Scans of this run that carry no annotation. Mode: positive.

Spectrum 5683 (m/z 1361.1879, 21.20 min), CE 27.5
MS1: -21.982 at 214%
strong (>30%): 161.134 184.147 203.987 369.353

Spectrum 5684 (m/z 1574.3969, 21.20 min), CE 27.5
strong (>30%): 603.536
medium (5-30%): 130.681 142.044 198.553 232.349 265.253 577.514 601.522 605.558 629.559

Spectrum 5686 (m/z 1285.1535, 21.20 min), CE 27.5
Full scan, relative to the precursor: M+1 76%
strong (>30%): 91.953 369.350 1250.037
medium (5-30%): 89.877 338.259 469.290 700.828

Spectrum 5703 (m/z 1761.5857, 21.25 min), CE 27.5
strong (>30%): 153.121 180.857 210.853 254.198 265.566 280.029 314.913 346.710 454.986 782.328

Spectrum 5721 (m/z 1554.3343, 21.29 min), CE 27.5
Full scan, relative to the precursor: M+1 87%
strong (>30%): 881.760
medium (5-30%): 164.860 398.082 577.531 737.470
weak (<5%): 130.183 131.946 159.286

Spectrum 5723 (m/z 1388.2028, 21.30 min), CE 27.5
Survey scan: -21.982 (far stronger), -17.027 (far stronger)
strong (>30%): 119.061 369.351 370.355 798.333 826.196 1123.167 1335.244
medium (5-30%): 96.053

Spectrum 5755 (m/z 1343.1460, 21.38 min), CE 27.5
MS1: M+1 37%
strong (>30%): 166.178 216.164 295.898 327.234 541.947 695.570 696.577 730.346 803.443 1016.895

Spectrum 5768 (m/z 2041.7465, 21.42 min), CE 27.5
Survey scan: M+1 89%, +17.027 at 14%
strong (>30%): 327.230 695.578
medium (5-30%): 341.062 343.046 547.261 696.580 1214.287 1267.267 1515.387 1523.718

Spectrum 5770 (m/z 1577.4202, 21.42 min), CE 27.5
strong (>30%): 577.523 578.526 605.552 606.554
medium (5-30%): 217.331 267.215 503.311 579.534 604.537 631.570

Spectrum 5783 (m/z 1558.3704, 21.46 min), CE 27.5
strong (>30%): 909.794
medium (5-30%): 413.643 605.550 883.328 883.783 935.809 1162.622 1178.908 1296.816 1453.387

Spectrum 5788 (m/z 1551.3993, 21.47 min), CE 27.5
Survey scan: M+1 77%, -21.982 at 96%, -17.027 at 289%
strong (>30%): 131.924 139.658 146.594 197.440 1372.844

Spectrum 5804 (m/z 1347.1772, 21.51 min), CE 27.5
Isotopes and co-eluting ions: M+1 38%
strong (>30%): 329.246 697.593 698.596
medium (5-30%): 223.241 303.230 330.249 671.578 672.577

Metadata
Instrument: Thermo Q Exactive Orbitrap
Study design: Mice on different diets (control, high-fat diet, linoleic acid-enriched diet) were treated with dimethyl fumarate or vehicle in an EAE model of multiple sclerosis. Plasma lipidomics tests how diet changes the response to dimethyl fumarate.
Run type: pooled QC
This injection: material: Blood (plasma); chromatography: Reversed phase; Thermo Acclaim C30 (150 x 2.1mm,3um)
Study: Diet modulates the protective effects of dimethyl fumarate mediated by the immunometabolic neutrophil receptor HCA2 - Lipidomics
